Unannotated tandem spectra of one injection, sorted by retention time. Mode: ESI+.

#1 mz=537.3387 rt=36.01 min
    96.085   0.12
    155.063   0.12
    252.266   0.26
    264.267   1.00
    265.268   0.36
    282.313   0.12
    410.327   0.14
    439.078   0.13
    502.507   0.17
    520.508   0.48
    521.514   0.34
    521.940   0.14
    535.179   0.13
    537.335   0.67

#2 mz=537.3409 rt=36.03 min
    104.103   0.11
    113.103   0.10
    210.223   0.11
    252.271   0.18
    264.269   1.00
    265.268   0.22
    266.282   0.18
    282.284   0.11
    502.494   0.12
    503.516   0.12
    520.508   0.63
    521.504   0.31
    522.517   0.12
    537.339   0.43

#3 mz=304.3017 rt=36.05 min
    121.104   0.48
    129.984   0.52
    170.141   0.19
    184.076   0.51
    195.134   0.73
    212.241   1.00
    233.151   0.39

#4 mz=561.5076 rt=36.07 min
    104.099   0.37
    108.919   0.31
    121.100   0.41
    122.861   0.34
    123.108   0.33
    182.117   0.31
    183.042   0.34
    339.978   0.40
    365.910   0.36
    399.769   0.35
    415.341   0.33
    416.314   0.36
    559.306   0.31
    561.505   1.00

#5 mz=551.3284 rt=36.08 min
    184.070   0.58
    209.105   0.36
    390.278   0.37
    396.287   0.46
    415.337   0.47
    415.343   0.71
    482.947   0.33
    508.280   0.31
    518.340   0.32
    548.277   0.30
    548.369   0.42
    548.873   0.43
    549.371   0.51
    551.332   1.00

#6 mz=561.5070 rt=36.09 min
    133.089   0.21
    177.086   0.26
    179.132   0.24
    184.071   0.42
    198.223   0.36
    302.072   0.21
    307.271   0.21
    399.762   0.26
    402.849   0.24
    408.769   0.23
    504.373   0.21
    531.409   0.23
    559.818   0.30
    561.499   1.00

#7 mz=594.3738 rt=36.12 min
    124.999   0.20
    133.089   0.21
    177.116   0.22
    184.073   1.00
    185.075   0.19
    339.157   0.22
    395.270   0.17
    402.235   0.18
    411.790   0.19
    491.267   0.19
    531.285   0.17
    549.352   0.16
    591.430   0.19
    594.373   0.36

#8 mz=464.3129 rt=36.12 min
    51.962   0.26
    139.078   0.39
    141.069   0.26
    183.114   0.43
    250.259   0.40
    275.143   0.27
    292.299   0.75
    293.296   0.23
    355.135   0.22
    375.180   0.27
    389.139   0.20
    432.287   0.25
    461.797   0.35
    464.316   1.00

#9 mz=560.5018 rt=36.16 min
    103.071   0.17
    184.084   0.17
    221.037   0.18
    272.957   0.19
    311.160   0.19
    339.205   0.17
    399.774   0.18
    425.276   0.17
    456.922   0.16
    475.291   0.16
    498.785   0.16
    529.312   0.17
    552.298   0.16
    560.499   1.00

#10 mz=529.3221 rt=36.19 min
    109.098   0.29
    146.978   0.32
    195.006   0.35
    216.134   0.33
    265.143   0.32
    359.182   0.25
    361.179   0.32
    466.248   0.41
    472.298   0.28
    473.325   0.31
    526.320   0.35
    526.853   0.26
    527.327   0.33
    529.315   1.00

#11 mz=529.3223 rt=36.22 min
    186.080   0.36
    342.314   0.45
    348.700   0.51
    385.184   0.41
    409.751   0.55
    411.294   0.43
    460.414   0.43
    479.327   0.68
    485.257   0.43
    526.339   0.53
    526.411   0.41
    526.840   0.39
    527.318   0.69
    529.318   1.00

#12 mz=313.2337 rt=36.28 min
    71.021   0.20
    200.056   0.18
    213.127   0.14
    251.125   0.22
    271.992   0.16
    283.153   0.13
    296.130   0.17
    313.232   1.00

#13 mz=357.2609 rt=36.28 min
    143.087   0.65
    148.079   0.51
    174.096   0.53
    187.940   0.62
    222.909   0.62
    241.847   0.57
    259.017   0.65
    267.164   0.54
    285.171   0.54
    295.203   0.44
    301.137   0.46
    332.304   1.00
    333.298   0.62
    355.229   0.49

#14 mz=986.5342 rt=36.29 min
    191.124   0.33
    255.178   0.31
    263.178   0.30
    264.175   0.38
    274.174   0.38
    315.203   0.30
    451.211   0.32
    544.326   0.30
    599.536   0.35
    688.267   0.31
    723.496   0.41
    782.564   1.00
    783.558   0.43
    850.573   0.43

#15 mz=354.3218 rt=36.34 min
    95.028   0.22
    97.048   0.20
    114.073   0.20
    184.077   0.44
    199.974   0.26
    258.220   0.19
    264.266   0.18
    266.277   0.21
    295.280   0.29
    313.292   0.19
    331.305   1.00
    333.311   0.23
    352.166   0.25
    354.318   0.32

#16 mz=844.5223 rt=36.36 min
    146.982   1.00
    189.125   0.32
    204.143   0.38
    209.134   0.36
    288.687   0.32
    371.895   0.37
    413.916   0.36
    595.471   0.47
    597.475   0.47
    599.503   0.71
    723.520   0.35
    723.577   0.31
    780.570   0.37
    789.494   0.36

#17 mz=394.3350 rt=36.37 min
    155.026   0.61
    162.824   0.80
    163.012   0.61
    167.042   0.69
    286.165   0.83
    299.754   0.61
    309.139   0.59
    311.174   0.63
    332.231   0.95
    354.202   0.68
    377.286   0.83
    377.325   0.85
    379.193   0.75
    392.146   1.00

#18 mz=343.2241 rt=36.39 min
    124.995   0.44
    184.087   0.23
    211.889   0.05
    264.266   0.32
    279.235   0.32
    293.086   0.17
    317.070   0.23
    320.097   0.32
    326.249   0.25
    328.206   0.40
    339.666   0.22
    341.211   0.34
    341.257   0.23
    343.224   1.00

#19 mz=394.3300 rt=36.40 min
    241.195   0.35
    254.223   0.35
    296.253   0.31
    318.275   0.32
    323.157   0.42
    331.217   0.27
    339.208   0.45
    351.324   0.43
    353.287   0.30
    355.266   0.50
    361.205   0.55
    392.212   0.36
    392.295   0.36
    394.326   1.00

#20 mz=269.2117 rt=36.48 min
    129.067   0.38
    135.003   0.32
    210.874   0.17
    211.129   0.43
    214.858   0.09
    225.126   0.34
    237.127   0.17
    248.159   0.41
    267.150   0.34
    267.192   0.54
    269.209   1.00

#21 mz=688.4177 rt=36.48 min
    138.095   0.58
    147.098   1.00
    184.073   0.85
    203.127   0.47
    215.146   0.49
    263.161   0.46
    336.226   0.50
    353.219   0.53
    382.238   0.59
    418.288   0.54
    459.322   0.49
    505.343   0.67
    620.368   0.58
    688.422   0.83

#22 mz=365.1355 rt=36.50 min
    89.983   0.07
    114.837   0.14
    125.004   0.13
    133.099   0.03
    147.125   0.11
    158.980   0.07
    226.945   0.10
    248.228   0.10
    264.260   0.10
    284.228   0.07
    284.288   0.10
    284.311   0.10
    363.245   0.08
    365.134   1.00

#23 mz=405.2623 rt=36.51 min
    84.099   0.25
    124.997   0.25
    146.983   0.25
    184.071   0.76
    186.841   0.24
    240.097   0.26
    264.270   0.53
    295.186   0.28
    332.079   0.29
    334.271   0.31
    402.307   0.25
    402.749   0.36
    403.165   0.30
    405.258   1.00

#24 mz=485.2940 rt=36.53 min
    97.958   0.16
    174.124   0.23
    201.047   0.21
    314.282   0.17
    343.157   0.17
    384.236   0.29
    389.210   0.17
    416.809   0.20
    421.238   0.19
    466.763   0.20
    482.296   0.22
    482.798   0.20
    482.842   0.21
    485.289   1.00

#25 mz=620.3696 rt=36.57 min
    104.109   0.38
    169.120   0.35
    186.118   0.39
    208.140   0.41
    233.172   0.38
    245.230   0.35
    251.128   0.38
    361.269   0.69
    427.283   0.41
    453.791   0.43
    562.294   0.43
    618.411   0.46
    618.474   0.46
    620.369   1.00

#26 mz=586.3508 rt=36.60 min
    146.982   0.48
    153.098   0.44
    155.011   0.32
    219.170   0.31
    244.919   0.35
    281.299   0.34
    300.871   0.38
    382.974   0.36
    398.817   0.32
    453.304   0.35
    527.277   0.38
    583.912   0.33
    584.388   0.31
    586.348   1.00

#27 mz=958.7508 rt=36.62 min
    146.976   0.08
    207.103   0.09
    232.162   0.10
    321.136   0.10
    341.932   0.08
    371.336   0.07
    421.233   1.00
    422.230   0.25
    422.272   0.08
    423.252   0.08
    437.039   0.11
    569.463   0.09
    782.566   0.09
    783.593   0.08

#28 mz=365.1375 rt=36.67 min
    116.130   0.15
    152.042   0.16
    184.897   0.12
    239.076   0.11
    243.099   0.13
    249.044   0.21
    286.303   0.16
    298.077   0.16
    302.889   0.16
    328.282   0.24
    363.162   0.16
    363.215   0.11
    363.247   0.13
    365.135   1.00

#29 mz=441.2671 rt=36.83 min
    117.092   0.22
    179.034   0.27
    213.116   0.29
    309.314   0.37
    340.818   0.33
    360.812   0.18
    368.265   0.46
    373.165   0.22
    385.297   0.40
    426.314   0.24
    438.228   0.20
    439.203   0.36
    439.309   0.25
    441.261   1.00

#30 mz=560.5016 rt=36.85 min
    111.882   0.22
    267.268   0.16
    306.081   0.16
    321.219   0.20
    400.268   0.20
    409.277   0.14
    456.289   0.15
    512.876   0.14
    514.751   0.17
    552.788   0.15
    557.365   0.28
    558.253   0.14
    558.371   0.16
    560.497   1.00

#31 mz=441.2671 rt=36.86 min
    133.083   0.73
    149.005   0.96
    185.070   0.98
    230.110   1.00
    231.188   1.00
    314.995   0.67
    317.151   0.93
    355.248   0.71
    379.302   0.78
    414.280   0.93
    421.361   0.71
    438.258   0.76
    438.512   0.71
    441.261   0.96

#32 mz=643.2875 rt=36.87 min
    173.097   0.30
    184.078   0.32
    185.075   0.30
    233.142   0.33
    249.144   0.35
    276.173   0.32
    279.175   0.31
    283.688   0.32
    326.020   0.36
    358.222   0.28
    383.247   0.29
    461.332   0.43
    641.443   0.40
    643.287   1.00

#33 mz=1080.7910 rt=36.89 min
    511.072   0.20
    641.399   0.19
    700.483   0.49
    701.520   0.21
    723.481   0.20
    755.523   0.25
    757.525   0.20
    760.571   0.26
    763.584   0.20
    780.527   0.21
    782.559   1.00
    783.565   0.36
    784.538   0.20
    939.437   0.25

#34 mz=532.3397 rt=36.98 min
    107.092   0.37
    113.098   0.46
    124.999   0.56
    215.149   0.44
    216.081   0.57
    239.238   0.36
    318.289   0.44
    391.315   0.55
    392.319   0.97
    514.367   0.31
    529.409   0.44
    529.819   0.34
    530.395   0.70
    532.335   1.00

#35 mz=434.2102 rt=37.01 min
    98.980   0.38
    100.079   0.44
    312.297   0.41
    329.117   0.57
    344.140   0.44
    362.154   0.46
    387.142   0.46
    404.168   1.00
    404.779   0.55
    405.201   0.43
    409.284   0.42
    419.187   0.67
    421.221   0.47
    432.262   0.41

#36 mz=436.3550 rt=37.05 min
    98.991   0.30
    116.087   0.30
    184.070   0.54
    288.099   0.28
    344.133   0.29
    344.156   0.33
    359.169   0.29
    389.143   0.29
    404.096   0.27
    404.161   0.52
    433.930   0.28
    434.203   0.95
    434.776   0.27
    436.353   1.00

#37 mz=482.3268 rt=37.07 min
    113.126   0.07
    115.074   0.06
    142.021   0.07
    267.272   0.11
    308.898   0.09
    310.313   0.07
    311.325   0.07
    339.234   0.07
    339.285   0.13
    341.304   1.00
    342.313   0.22
    344.325   0.07
    480.529   0.07
    482.320   0.15

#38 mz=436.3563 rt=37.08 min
    104.103   0.20
    184.071   0.26
    199.070   0.13
    214.112   0.16
    359.160   0.13
    360.178   0.13
    386.153   0.16
    401.131   0.13
    404.160   0.33
    419.204   0.14
    421.209   0.14
    433.297   0.20
    434.209   0.31
    436.350   1.00

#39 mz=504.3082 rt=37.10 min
    164.004   0.39
    166.080   0.22
    184.068   0.25
    223.239   0.21
    226.953   0.21
    256.078   0.21
    328.202   0.26
    337.120   0.22
    342.299   0.21
    412.122   0.21
    437.222   0.23
    461.271   0.32
    477.287   0.22
    504.306   1.00

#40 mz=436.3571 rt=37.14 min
    95.098   0.26
    124.996   0.50
    148.115   0.17
    184.072   0.22
    228.995   0.15
    301.761   0.20
    344.138   0.21
    359.164   0.21
    378.149   0.19
    390.203   0.19
    399.007   0.14
    434.179   0.18
    434.205   0.36
    436.351   1.00

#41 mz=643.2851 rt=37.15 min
    150.094   0.47
    160.110   0.44
    161.058   0.46
    164.092   0.46
    179.107   0.49
    236.167   0.59
    293.201   0.43
    333.919   0.59
    345.215   0.54
    362.230   0.57
    417.260   0.50
    504.811   0.51
    640.425   0.97
    643.280   1.00

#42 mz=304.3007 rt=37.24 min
    91.054   0.80
    92.056   0.73
    155.021   0.56
    161.861   0.64
    212.237   0.47
    213.243   0.38
    219.158   0.84
    231.269   0.11
    262.968   0.51
    285.200   1.00
    285.247   0.45
    289.190   0.49
    302.141   0.62
    302.293   0.73

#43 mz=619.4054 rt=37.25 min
    177.107   0.18
    193.133   0.24
    253.826   0.28
    361.270   0.39
    362.284   0.20
    413.232   0.22
    495.423   0.20
    539.673   0.23
    546.347   0.22
    547.350   0.18
    604.593   0.21
    617.416   0.27
    617.513   0.21
    619.399   1.00

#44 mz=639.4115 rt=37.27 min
    129.087   0.64
    183.103   0.62
    184.076   0.97
    275.915   0.72
    311.293   0.68
    319.944   0.66
    351.684   0.92
    484.267   0.65
    504.288   0.60
    539.853   0.62
    542.814   0.62
    563.763   0.66
    635.431   0.76
    636.431   1.00

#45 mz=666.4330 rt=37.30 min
    103.073   0.38
    133.083   0.22
    146.977   0.30
    184.072   1.00
    204.177   0.26
    222.150   0.22
    262.159   0.21
    329.154   0.28
    429.244   0.22
    445.803   0.22
    515.351   0.25
    546.350   0.32
    547.347   0.46
    666.443   0.51

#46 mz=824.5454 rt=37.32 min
    145.127   0.28
    146.977   0.48
    184.073   0.60
    208.126   0.27
    230.149   0.32
    353.271   0.27
    551.497   0.30
    695.463   0.27
    697.468   0.38
    723.493   0.30
    754.567   0.28
    782.567   0.48
    822.515   0.38
    824.536   1.00

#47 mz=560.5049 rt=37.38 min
    204.200   0.04
    339.219   0.08
    435.000   0.02
    443.129   0.06
    490.365   0.06
    522.827   0.08
    534.678   0.04
    550.108   0.02
    554.070   0.04
    555.825   0.09
    557.253   0.04
    557.356   0.07
    558.530   0.08
    560.501   1.00

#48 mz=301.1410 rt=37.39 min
    212.234   0.24
    245.074   0.58
    258.169   0.18
    267.778   0.21
    293.961   0.25
    301.137   1.00

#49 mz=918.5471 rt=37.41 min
    101.092   0.19
    146.981   0.29
    233.197   0.19
    263.191   0.19
    475.071   0.25
    526.333   0.26
    577.514   0.25
    634.443   0.19
    677.869   0.19
    723.496   0.20
    782.565   1.00
    783.570   0.47
    789.969   0.21
    850.573   0.31

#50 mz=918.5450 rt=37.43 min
    237.069   0.21
    279.175   0.22
    360.238   0.24
    494.331   0.21
    577.524   0.21
    723.483   0.36
    781.547   0.32
    782.562   1.00
    782.669   0.22
    783.579   0.59
    784.565   0.37
    850.564   0.34
    885.563   0.20
    918.556   0.40

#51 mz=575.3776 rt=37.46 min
    167.985   0.17
    184.072   0.14
    227.190   0.20
    238.222   0.14
    295.696   0.14
    313.272   0.15
    417.147   0.18
    437.309   0.19
    478.313   0.17
    538.317   0.20
    572.556   0.16
    573.317   0.19
    573.410   0.34
    575.377   1.00

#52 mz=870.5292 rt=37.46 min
    133.084   0.36
    266.167   0.47
    301.851   0.42
    327.882   0.40
    338.235   0.36
    599.472   0.61
    619.478   0.46
    754.562   0.57
    802.505   0.39
    802.553   0.44
    804.542   0.48
    815.496   0.65
    850.538   0.48
    870.537   1.00

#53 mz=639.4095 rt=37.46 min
    131.067   0.16
    217.187   0.19
    219.137   0.20
    268.257   0.15
    283.263   0.27
    297.168   0.16
    347.173   0.16
    410.299   0.15
    563.348   0.16
    569.325   0.16
    626.414   0.16
    636.868   0.18
    637.466   0.15
    639.407   1.00

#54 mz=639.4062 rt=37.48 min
    109.062   0.23
    145.084   0.29
    191.126   0.26
    255.230   0.26
    272.173   0.25
    283.262   0.25
    292.222   0.29
    417.255   0.27
    483.297   0.23
    513.322   0.25
    583.307   0.23
    607.414   0.28
    636.738   0.24
    639.403   1.00

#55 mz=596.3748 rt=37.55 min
    144.929   0.19
    146.978   0.20
    184.068   0.51
    230.113   0.17
    271.157   0.21
    287.149   0.24
    319.152   0.16
    380.275   0.22
    387.255   0.23
    479.288   0.23
    531.277   0.22
    537.289   0.17
    538.358   0.20
    596.374   1.00

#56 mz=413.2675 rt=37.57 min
    145.099   0.16
    172.125   0.27
    208.114   0.37
    215.958   0.29
    217.196   0.33
    230.103   0.28
    259.234   0.41
    298.077   0.38
    311.261   0.14
    341.240   0.20
    343.765   0.26
    375.204   0.42
    411.355   0.34
    413.263   1.00

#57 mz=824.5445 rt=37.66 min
    146.980   1.00
    184.072   0.55
    315.885   0.45
    490.564   0.42
    571.479   0.53
    696.452   0.42
    756.547   0.45
    782.555   0.93
    782.597   0.57
    783.567   0.42
    795.171   0.43
    822.501   0.60
    822.562   0.67
    824.536   0.74

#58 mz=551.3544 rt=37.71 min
    142.056   0.16
    184.071   0.13
    249.914   0.11
    270.277   0.12
    343.308   0.11
    359.722   0.14
    365.291   0.12
    376.391   0.12
    465.236   0.10
    506.493   0.12
    547.388   0.13
    548.295   0.13
    549.383   0.14
    551.351   1.00

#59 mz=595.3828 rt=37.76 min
    142.082   0.09
    186.080   0.09
    199.101   0.10
    230.151   0.13
    259.109   0.09
    262.268   0.09
    332.166   0.10
    408.251   0.13
    506.724   0.09
    526.351   0.09
    560.382   0.11
    592.429   0.11
    593.439   0.10
    595.379   1.00

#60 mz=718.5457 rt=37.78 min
    162.958   0.34
    175.134   0.57
    184.073   1.00
    283.836   0.29
    314.999   0.27
    360.239   0.27
    416.749   0.26
    447.679   0.28
    540.335   0.27
    580.391   0.26
    678.444   0.26
    716.461   0.59
    716.544   0.34
    718.548   0.70

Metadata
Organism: Mus musculus
MS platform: maXis
Study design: Mass spectrometry of mouse samples from a maternal immune stimulation model of autism. Samples cover feces, intestine, cecum, brain and serum, plus plant feed and control runs.
Sample: material: brain
Project: Autism MIA mouse model 20140808
Repository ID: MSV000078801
